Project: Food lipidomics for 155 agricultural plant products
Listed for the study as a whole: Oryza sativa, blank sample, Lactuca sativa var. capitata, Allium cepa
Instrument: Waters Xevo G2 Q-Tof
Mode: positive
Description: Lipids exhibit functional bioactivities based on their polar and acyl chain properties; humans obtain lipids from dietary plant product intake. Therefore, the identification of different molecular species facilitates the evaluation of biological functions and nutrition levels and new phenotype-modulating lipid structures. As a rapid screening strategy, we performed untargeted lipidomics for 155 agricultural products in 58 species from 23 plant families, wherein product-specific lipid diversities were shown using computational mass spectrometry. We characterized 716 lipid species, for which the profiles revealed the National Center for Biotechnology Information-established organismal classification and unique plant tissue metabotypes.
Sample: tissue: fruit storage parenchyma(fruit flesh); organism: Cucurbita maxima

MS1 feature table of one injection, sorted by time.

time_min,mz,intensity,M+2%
5.38,618.5083,8.7e2,-
5.38,783.5971,8.7e2,-
5.38,972.7457,7.7e2,-
5.38,653.5886,7.6e2,-
5.38,908.7054,6.1e2,-
5.38,865.5350,4.9e2,-
5.38,829.6754,4.4e2,-
5.38,976.7663,4.1e2,-
5.39,900.7395,1.2e3,-
5.39,756.5618,1.0e3,-
5.39,967.7352,9.4e2,-
5.39,654.6044,9.0e2,-
5.39,633.4747,8.3e2,-
5.39,765.5987,7.4e2,-
5.39,883.6929,6.9e2,-
5.39,1213.0285,6.8e2,-
5.39,969.7694,6.7e2,-
5.39,626.5667,6.5e2,-
5.39,958.7357,6.3e2,-
5.39,171.1508,3.8e2,-
5.39,933.7160,3.4e2,-
5.40,961.7692,1.1e3,-
5.40,689.5077,4.2e2,-
5.40,279.1587,4.1e2,-
5.40,714.5011,4.0e2,-
5.40,776.6034,3.4e2,-
5.41,785.5855,1.4e3,-
5.41,827.6669,1.1e3,-
5.41,848.6687,7.7e2,-
5.41,822.6722,7.2e2,-
5.41,668.6106,6.9e2,-
5.41,873.6922,3.8e2,-
5.41,768.6381,1.0e3,-
5.41,951.7192,1.0e3,-
5.41,904.7293,9.0e2,-
5.41,986.7675,8.3e2,-
5.41,988.7805,6.8e2,-
5.41,712.5000,5.6e2,-
5.41,832.6605,5.5e2,-
5.41,896.7747,5.2e2,-
5.41,915.7119,4.8e2,-
5.41,970.7317,3.7e2,-
5.43,960.7524,1.4e3,-
5.43,545.5033,1.3e3,-
5.43,821.6579,1.1e3,-
5.43,535.4272,1.1e3,-
5.43,896.7540,1.1e3,-
5.43,969.7867,9.5e2,-
5.43,970.8120,9.0e2,-
5.43,878.7112,7.7e2,-
5.43,989.8074,6.3e2,-
5.43,957.7841,3.9e2,-
5.45,804.6486,1.6e3,-
5.45,820.6666,1.4e3,-
5.45,756.6329,1.4e3,-
5.45,899.7126,1.3e3,-
5.45,188.9569,7.5e2,-
5.45,626.5847,5.8e2,-
5.45,866.7109,4.5e2,-
5.47,652.6011,1.0e3,-
5.47,653.5806,1.0e3,-
5.47,916.7165,8.3e2,-
5.47,855.6595,8.0e2,-
5.47,188.9606,6.6e2,-
5.47,765.5588,4.9e2,-
5.47,865.6863,4.5e2,-
5.47,712.4714,4.2e2,-
5.47,149.0223,4.0e2,-
5.47,885.6926,2.9e2,-
5.50,812.6225,1.5e3,-
5.50,976.6818,1.3e3,-
5.50,940.7641,1.1e3,-
5.50,794.6508,1.0e3,-
5.50,938.7643,8.5e2,-
5.50,841.6526,8.2e2,-
5.50,816.6320,6.9e2,-
5.50,956.7821,4.1e2,-
5.50,171.1477,3.9e2,-
5.52,960.7687,1.0e3,-
5.52,1264.0658,7.5e2,-
5.52,147.9335,6.8e2,-
5.52,860.7148,6.4e2,-
5.52,887.7052,4.7e2,-
5.54,688.4878,1.4e3,-
5.54,770.6466,1.2e3,-
5.54,784.6634,8.0e2,-
5.54,892.7100,7.2e2,-
5.54,341.2995,5.3e2,-
5.54,1060.8130,5.1e2,-
5.54,729.4351,4.7e2,-
5.54,932.7236,3.7e2,-
5.54,982.7584,3.3e2,-
5.54,861.7039,3.1e2,-
5.55,966.7998,1.6e3,-
5.55,968.7780,9.7e2,-
5.55,823.6765,6.8e2,-
5.55,838.6303,5.6e2,-
5.55,990.8136,5.0e2,-
5.55,876.7101,4.7e2,-
5.55,833.6968,3.8e2,-
5.57,900.7479,1.2e3,-
5.57,951.7828,9.7e2,-
5.57,814.6462,8.8e2,-
5.57,664.5796,6.6e2,-
5.57,967.7449,6.1e2,-
5.57,985.7817,5.8e2,-
5.57,891.7180,5.6e2,-
5.57,903.6932,5.2e2,-
5.57,958.7392,3.7e2,-
5.58,789.6156,1.2e3,-
5.58,190.9568,9.2e2,-
5.58,985.7679,7.3e2,-
5.58,816.6526,5.7e2,-
5.58,840.6555,5.0e2,-
5.58,973.7982,3.3e2,-
5.58,915.7130,3.3e2,-
5.58,167.0292,3.1e2,-
5.59,813.6225,1.5e3,-
5.59,849.6950,9.0e2,-
5.59,793.6729,5.7e2,-
5.59,551.4273,5.7e2,-
5.59,820.6844,5.3e2,-
5.59,147.9269,4.8e2,-
5.59,937.7412,4.6e2,-
5.59,976.6972,3.8e2,-
5.59,908.7538,3.5e2,-
5.61,867.7068,1.1e3,-
5.61,931.7843,7.7e2,-
5.61,912.7609,6.2e2,-
5.61,953.7194,6.1e2,-
5.61,149.0245,5.2e2,-
5.61,975.7665,4.8e2,-
5.61,816.6148,4.6e2,-
5.61,591.5385,4.1e2,-
5.61,811.6793,3.9e2,-
5.61,992.7833,3.4e2,-
5.61,169.1319,3.1e2,-
5.62,967.7677,1.5e3,-
5.62,943.7468,1.5e3,-
5.62,910.6918,1.0e3,-
5.62,941.7664,9.7e2,-
5.62,782.5800,9.5e2,-
5.62,953.7484,9.0e2,-
5.62,797.6664,8.9e2,-
5.62,925.7014,8.5e2,-
5.62,815.6301,4.9e2,-
5.62,880.7322,4.9e2,-
5.62,837.6932,3.1e2,-
5.64,391.2819,1.4e3,-
5.64,782.5633,1.4e3,-
5.64,907.7023,1.3e3,-
5.64,688.4954,1.2e3,-
5.64,819.6892,1.1e3,-
5.64,170.1290,1.0e3,-
5.64,896.7312,8.1e2,-
5.64,879.7468,7.0e2,-
5.64,858.6955,7.0e2,-
5.64,832.7104,5.2e2,-
5.64,575.5033,5.1e2,-
5.64,279.1570,3.8e2,-
5.65,859.6437,1.2e3,-
5.65,782.6622,6.9e2,-
5.65,801.6315,5.0e2,-
5.65,822.6779,3.8e2,-
5.66,962.7846,1.4e3,-
5.66,886.7102,1.3e3,-
5.66,690.5024,1.0e3,-
5.66,940.7950,7.9e2,-
5.66,710.4648,6.9e2,-
5.66,664.5960,6.8e2,-
5.66,714.5108,4.0e2,-
5.66,842.6872,1.4e3,-
5.66,573.4855,8.2e2,-
5.66,841.7018,8.1e2,-
5.66,789.6220,7.5e2,-
5.66,954.7679,7.4e2,-
5.66,838.6586,6.4e2,-
5.66,923.7625,5.9e2,-
5.66,756.5766,5.8e2,-
5.66,551.4245,5.4e2,-
5.66,940.7156,4.9e2,-
5.66,842.6122,4.2e2,-
5.66,879.7013,4.1e2,-
5.66,1018.8163,4.0e2,-
5.66,820.6623,3.4e2,-
5.66,991.8147,3.2e2,-
5.66,652.5863,1.1e3,-
5.66,857.6843,9.9e2,-
5.66,971.8080,6.7e2,-
5.66,1072.7894,3.9e2,-
5.66,846.6617,3.6e2,-
5.66,882.6885,3.5e2,-
5.67,968.7628,1.1e3,-
5.67,940.7527,8.0e2,-
5.67,937.7603,7.9e2,-
5.67,652.5723,7.8e2,-
5.67,872.6868,6.0e2,-
5.67,837.6755,4.7e2,-
5.67,664.5801,4.5e2,-
5.67,983.7757,4.4e2,-
